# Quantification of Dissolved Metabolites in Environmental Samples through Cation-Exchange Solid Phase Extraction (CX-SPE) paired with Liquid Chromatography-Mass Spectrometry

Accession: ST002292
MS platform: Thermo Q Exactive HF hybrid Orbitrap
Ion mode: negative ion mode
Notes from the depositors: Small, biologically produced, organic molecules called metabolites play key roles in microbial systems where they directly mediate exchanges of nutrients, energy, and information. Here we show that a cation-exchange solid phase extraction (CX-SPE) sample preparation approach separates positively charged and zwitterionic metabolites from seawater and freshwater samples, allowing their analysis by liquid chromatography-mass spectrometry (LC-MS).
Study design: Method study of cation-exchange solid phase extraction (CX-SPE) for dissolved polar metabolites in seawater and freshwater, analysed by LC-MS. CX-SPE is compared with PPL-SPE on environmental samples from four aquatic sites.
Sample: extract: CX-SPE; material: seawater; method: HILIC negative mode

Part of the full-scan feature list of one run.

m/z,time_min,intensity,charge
215.010,17.59,3.5e4,-
96.044,17.59,3.5e4,-
212.133,17.61,6.8e4,-
227.098,17.62,5.1e4,-
111.008,17.64,3.9e4,-
172.070,17.66,4.8e4,-
339.200,17.66,3.9e4,-
214.080,17.67,2.2e5,-
111.019,17.67,1.3e5,-
241.085,17.67,4.3e4,-
232.084,17.67,4.3e4,-
226.073,17.67,4.1e4,-
172.051,17.67,3.6e4,-
217.073,17.67,3.6e4,-
234.100,17.67,3.5e4,-
61.004,17.69,5.9e4,-
61.026,17.69,4.5e4,-
61.001,17.72,3.0e5,-
61.027,17.72,7.0e4,-
214.081,17.80,1.8e5,-
141.000,17.82,1.4e5,-
114.935,17.89,9.1e4,-
212.132,17.89,7.0e4,-
101.980,17.90,3.8e4,-
61.017,17.92,7.1e4,-
139.062,17.94,3.8e4,-
176.057,17.95,3.8e4,-
125.899,17.97,5.6e4,-
93.045,17.97,4.4e4,-
123.901,18.02,1.5e5,-
157.011,18.13,5.8e4,-
61.027,18.13,5.5e4,-
239.140,18.13,4.1e4,-
157.086,18.13,3.8e4,-
309.886,18.15,1.6e5,-
312.012,18.15,7.2e4,-
227.105,18.18,3.9e4,-
90.009,18.20,2.7e5,-
107.037,18.20,6.3e4,-
135.038,18.20,3.7e4,-
182.057,18.20,3.6e4,-
79.029,18.22,5.1e4,-
158.055,18.22,3.7e4,-
123.030,18.23,3.6e4,-
215.010,18.25,3.9e4,-
126.934,18.25,3.8e4,-
66.009,18.27,3.0e5,-
190.062,18.27,4.0e4,-
123.038,18.27,3.5e4,-
124.051,18.28,2.5e5,-
220.936,18.28,5.2e4,-
156.041,18.28,4.1e4,-
113.035,18.30,1.2e5,-
227.094,18.30,4.4e4,-
119.035,18.30,3.6e4,-
212.018,18.31,6.7e4,-
137.071,18.33,3.5e4,-
121.040,18.35,2.1e5,-
159.030,18.35,7.5e4,-
97.003,18.35,3.9e4,-
339.201,18.36,3.6e4,-
61.001,18.38,2.6e5,-
61.027,18.38,6.5e4,-
256.086,18.40,4.0e4,-
148.062,18.40,3.8e4,-
180.041,18.43,3.5e4,-
163.070,18.43,3.5e4,-
196.976,18.45,5.6e4,-
82.960,18.48,3.8e4,-
61.010,18.48,3.7e4,-
239.140,18.49,3.6e4,-
339.905,18.51,4.1e4,-
186.067,18.53,4.1e4,-
73.016,18.53,4.1e4,-
152.082,18.53,4.0e4,-
126.019,18.53,3.7e4,-
377.983,18.54,3.7e4,-
240.089,18.58,4.7e4,-
155.045,18.58,4.2e4,-
153.066,18.58,4.2e4,-
158.055,18.58,3.5e4,-
181.073,18.59,4.5e4,-
97.003,18.59,4.1e4,-
230.068,18.59,3.6e4,-
110.071,18.63,4.0e4,-
123.067,18.63,4.0e4,-
115.075,18.66,1.4e5,-
99.925,18.66,5.4e4,-
347.887,18.66,3.7e4,-
125.899,18.67,7.0e4,-
61.027,18.71,6.7e4,-
94.004,18.72,9.2e4,-
61.036,18.72,5.0e4,-
61.009,18.72,3.9e4,-
61.004,18.74,4.8e4,-
114.055,18.76,3.9e4,-
125.899,18.79,6.6e4,-
182.047,18.79,4.2e4,-
157.011,18.81,4.5e4,-
61.027,18.82,4.8e4,-
114.935,18.86,7.4e4,-
157.011,18.87,4.7e4,-
152.046,18.89,1.4e5,-
79.029,18.89,7.7e4,-
164.057,18.89,4.7e4,-
160.070,18.89,4.0e4,-
93.028,18.89,3.9e4,-
114.935,18.90,6.1e4,-
270.992,18.90,4.1e4,-
212.016,18.92,4.3e4,-
218.105,18.97,4.3e4,-
234.100,18.97,3.5e4,-
225.004,18.99,3.5e4,-
227.105,19.02,4.5e4,-
119.035,19.04,4.1e4,-
197.083,19.05,3.9e4,-
159.011,19.05,3.7e4,-
115.075,19.07,1.3e5,-
114.935,19.07,6.4e4,-
132.039,19.07,4.0e4,-
215.010,19.07,4.0e4,-
267.100,19.07,3.7e4,-
224.094,19.07,3.6e4,-
114.019,19.09,1.4e5,-
206.068,19.09,4.1e4,-
149.071,19.09,4.1e4,-
125.035,19.10,2.6e5,-
119.024,19.10,2.3e5,-
96.008,19.10,1.7e5,-
100.039,19.10,1.5e5,-
94.004,19.10,1.3e5,-
123.019,19.10,1.2e5,-
119.060,19.10,8.7e4,-
199.073,19.10,6.5e4,-
229.084,19.10,5.8e4,-
255.100,19.10,5.6e4,-
230.068,19.10,4.8e4,-
153.066,19.10,4.4e4,-
139.062,19.10,4.2e4,-
125.071,19.10,4.1e4,-
187.073,19.10,4.0e4,-
139.014,19.10,3.7e4,-
188.046,19.10,3.7e4,-
416.843,19.10,3.6e4,-
142.061,19.10,3.6e4,-
214.081,19.12,2.2e5,1
157.011,19.12,6.2e4,-
93.020,19.12,5.2e4,-
212.134,19.12,5.1e4,-
96.044,19.12,4.1e4,-
73.016,19.12,3.6e4,-
61.009,19.15,4.1e4,-
61.027,19.17,6.0e4,-
212.132,19.20,6.9e4,-
170.046,19.20,3.7e4,-
208.934,19.22,8.1e4,-
103.029,19.22,4.1e4,-
205.997,19.22,3.5e4,-
114.935,19.23,7.0e4,-
224.094,19.23,4.6e4,-
101.980,19.23,3.7e4,-
160.070,19.23,3.5e4,-
325.185,19.25,6.7e4,-
158.016,19.25,4.4e4,-
227.094,19.26,4.4e4,-
127.014,19.26,4.1e4,-
82.960,19.26,4.0e4,-
114.935,19.28,6.6e4,-
240.089,19.28,6.1e4,-
215.010,19.28,4.4e4,-
92.013,19.28,3.8e4,-
163.070,19.28,3.6e4,-
80.916,19.30,8.4e4,-
171.102,19.30,4.1e4,-
210.932,19.30,3.7e4,-
108.032,19.30,3.7e4,-
234.100,19.35,4.1e4,-
212.018,19.40,6.2e4,-
542.800,19.40,3.7e4,-
119.043,19.43,3.9e4,-
61.005,19.44,3.5e4,-
114.935,19.46,7.4e4,-
206.068,19.46,3.6e4,-
173.035,19.49,5.6e4,-
225.004,19.51,6.8e4,-
152.046,19.53,1.9e5,-
191.094,19.53,1.2e5,-
203.057,19.53,8.1e4,-
230.105,19.53,7.9e4,-
172.051,19.53,7.4e4,-
136.014,19.53,4.9e4,-
119.035,19.53,4.8e4,-
230.068,19.53,4.8e4,-
103.029,19.53,4.4e4,-
187.081,19.53,4.1e4,-
269.116,19.53,3.9e4,-
144.056,19.54,2.1e5,-
89.013,19.54,1.7e5,-
117.020,19.54,1.0e5,-
204.089,19.54,8.4e4,-
